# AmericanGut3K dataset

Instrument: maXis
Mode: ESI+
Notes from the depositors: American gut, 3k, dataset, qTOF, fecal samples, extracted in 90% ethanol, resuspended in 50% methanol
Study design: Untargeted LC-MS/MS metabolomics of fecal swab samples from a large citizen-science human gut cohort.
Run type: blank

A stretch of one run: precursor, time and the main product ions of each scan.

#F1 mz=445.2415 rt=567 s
M/Z: 99.0454 105.0686 133.0847 139.0764 167.0758 399.2249 437.8300 443.1547 443.3368 445.2395
Relative intensity: 3.9 4.2 3.9 6.2 4.1 4.1 6.8 4.2 50.0 100.0

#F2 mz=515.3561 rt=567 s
M/Z: 98.9845 111.1180 168.9197 181.8775 350.1699 408.7455 428.1505 475.4019 512.5409 515.3519
Relative intensity: 8.4 7.8 7.2 7.5 9.0 6.9 14.5 7.8 7.8 100.0

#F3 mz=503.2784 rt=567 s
M/Z: 277.1766 399.2287 445.2750 457.2780 458.2692 485.3568 501.3366 501.3641 501.4083 503.2787
Relative intensity: 7.8 10.0 8.1 26.2 11.8 8.1 23.5 25.5 15.9 100.0

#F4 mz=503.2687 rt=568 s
M/Z: 282.2876 338.8712 365.3222 399.2323 443.3141 450.0421 457.2823 488.4895 501.2867 501.3831
Relative intensity: 30.1 32.9 35.6 28.8 43.8 34.2 87.7 31.5 57.5 100.0

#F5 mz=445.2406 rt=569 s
M/Z: 225.0455 233.1734 299.1579 342.2366 366.1419 399.2058 399.2368 443.1882 443.3314 445.2396
Relative intensity: 11.1 5.5 8.4 6.6 5.0 8.9 15.9 5.7 72.0 100.0

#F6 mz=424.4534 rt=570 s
M/Z: 83.0830 133.0821 207.1669 221.2281 269.2173 289.1713 371.3522 379.2914 391.3273 424.4564
Relative intensity: 11.5 10.8 11.5 10.5 10.8 13.2 10.5 10.8 12.5 100.0

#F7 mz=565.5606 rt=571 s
M/Z: 281.2921 282.2797 283.2861 309.3286 310.3078 311.3195 327.3395 562.3286 563.3704 565.5667
Relative intensity: 24.1 100.0 23.9 12.0 83.0 13.1 17.3 18.6 18.8 64.9

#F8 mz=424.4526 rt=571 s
M/Z: 135.0799 223.1175 224.1188 340.8102 365.1932 382.9781 385.1874 405.2722 405.3271 424.4526
Relative intensity: 8.9 22.1 14.1 12.2 11.3 15.5 9.9 9.9 19.7 100.0

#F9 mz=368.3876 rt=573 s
M/Z: 117.0850 130.1268 143.0621 144.1392 175.1370 183.1847 184.1876 184.8961 233.1238 368.3831
Relative intensity: 9.9 7.6 7.6 8.2 12.5 7.9 8.5 7.4 8.5 100.0

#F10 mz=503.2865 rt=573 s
M/Z: 139.0044 159.1097 334.0938 399.2385 457.2728 458.2987 477.4033 501.3410 501.3750 503.2847
Relative intensity: 9.5 14.9 7.4 8.0 28.3 13.4 7.1 17.3 14.9 100.0

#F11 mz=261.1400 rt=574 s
M/Z: 87.0444 138.1066 189.1702 243.2172 258.9335 259.0609 259.0981
Relative intensity: 75.0 62.5 78.2 100.0 56.3 75.0 59.4

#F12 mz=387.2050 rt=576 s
M/Z: 110.1059 119.0819 156.1365 219.1022 339.3558 341.2027 342.2010 385.2172 385.2569 385.2966
Relative intensity: 22.9 20.7 17.9 21.4 18.6 47.1 19.3 34.3 100.0 23.6

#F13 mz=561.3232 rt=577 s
M/Z: 282.2774 309.3256 310.3084 327.3323 439.2308 515.3220 558.3726 559.3819 559.5205 561.3224
Relative intensity: 7.6 4.2 17.4 4.7 4.5 4.3 4.8 60.4 26.0 100.0

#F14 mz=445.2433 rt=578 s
M/Z: 149.0236 150.0612 225.9664 269.1870 280.1984 399.2341 401.2725 443.2444 443.3343 445.2426
Relative intensity: 9.0 7.1 6.9 8.8 6.5 7.5 6.5 5.9 52.5 100.0

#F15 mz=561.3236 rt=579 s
M/Z: 87.0428 282.2807 299.3082 310.3099 327.3286 515.3195 537.8600 559.3797 559.5149 561.3276
Relative intensity: 9.1 9.7 9.3 31.6 8.7 14.1 8.7 91.7 40.5 100.0

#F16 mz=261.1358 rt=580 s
M/Z: 124.8918 185.1078 189.0906 218.1584 231.0277
Relative intensity: 100.0 77.2 94.3 51.4 74.3

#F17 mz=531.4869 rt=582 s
M/Z: 177.1146 180.0941 180.8862 232.1013 268.2919 371.2283 393.2407 414.9672 487.2908 531.4891
Relative intensity: 3.8 3.4 3.6 5.2 2.5 2.4 2.4 2.7 2.9 100.0

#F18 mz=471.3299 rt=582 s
M/Z: 199.0289 233.0374 300.9669 351.2237 395.2464 468.3440 468.5378 469.2361 469.3694 471.3315
Relative intensity: 6.7 6.2 7.2 6.2 9.3 7.6 8.4 6.4 6.9 100.0

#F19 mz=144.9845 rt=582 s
M/Z: 88.0363 121.9661 128.0612 131.9610 144.9821
Relative intensity: 3.2 100.0 3.4 10.8 28.8

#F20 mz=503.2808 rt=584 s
M/Z: 107.9660 146.9084 200.0691 373.1857 441.4079 457.2417 457.2797 458.3257 501.3331 503.2868
Relative intensity: 3.9 6.1 4.7 6.2 5.4 5.2 23.0 4.6 12.8 100.0

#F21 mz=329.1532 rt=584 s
M/Z: 247.0802 258.9075 268.0924 283.1602 284.1263 310.3150 325.6816 327.2107 327.2722 329.1580
Relative intensity: 5.1 8.0 10.9 6.3 6.9 5.4 6.9 6.0 5.7 100.0

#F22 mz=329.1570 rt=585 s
M/Z: 135.9773 152.0662 163.0921 171.1183 283.1484 296.0532 327.2025 327.2527 327.2947 329.1583
Relative intensity: 7.5 8.7 5.8 6.3 6.1 5.3 6.3 5.1 8.3 100.0

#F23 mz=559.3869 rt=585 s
M/Z: 87.0436 164.0794 327.3014 363.2540 515.3269 524.4840 536.3625 556.3588 556.4257 557.5556
Relative intensity: 100.0 31.1 32.0 31.1 69.9 45.6 35.9 43.7 32.0 35.0

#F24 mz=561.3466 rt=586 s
M/Z: 133.0798 225.0847 243.1561 282.2798 395.1903 515.3148 559.2586 559.3812 559.5145 559.7985
Relative intensity: 6.3 6.7 6.7 10.4 6.5 8.8 9.8 100.0 48.9 9.0

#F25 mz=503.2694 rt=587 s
M/Z: 277.1899 353.2326 366.2369 367.1160 427.3250 458.2691 479.1592 486.4372 501.3219 501.3684
Relative intensity: 45.4 37.5 34.1 31.8 39.8 31.8 34.1 64.8 54.5 100.0

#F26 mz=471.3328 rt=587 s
M/Z: 87.0467 133.0902 231.0923 329.1541 369.7973 397.2969 468.3649 468.4190 469.3488 471.3262
Relative intensity: 6.6 6.0 6.0 6.4 5.9 6.0 9.4 7.7 7.6 100.0

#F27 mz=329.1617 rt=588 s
M/Z: 98.9798 99.0856 117.9822 158.9667 175.1052 239.8787 283.1557 287.7427 327.1726 327.2041
Relative intensity: 68.9 73.3 82.2 62.2 100.0 64.4 51.1 60.0 51.1 66.6

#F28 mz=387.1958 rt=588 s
M/Z: 184.8874 271.1235 322.9951 341.1923 343.2011 357.2603 371.2335 384.8853 385.2564 387.1990
Relative intensity: 5.6 3.9 4.4 12.8 4.1 5.1 3.4 5.2 19.1 100.0

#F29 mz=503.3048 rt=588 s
M/Z: 237.1077 269.0708 291.2360 399.2349 457.2739 459.2847 482.5229 500.2947 501.3355 501.3733
Relative intensity: 22.5 20.9 20.2 28.7 100.0 26.4 23.3 20.9 39.5 80.6

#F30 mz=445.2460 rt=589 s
M/Z: 107.9655 359.0334 399.2372 400.2500 442.2320 442.3391 443.1007 443.2982 443.3398 445.2410
Relative intensity: 16.1 5.4 14.2 6.5 5.6 6.1 6.1 11.0 37.1 100.0
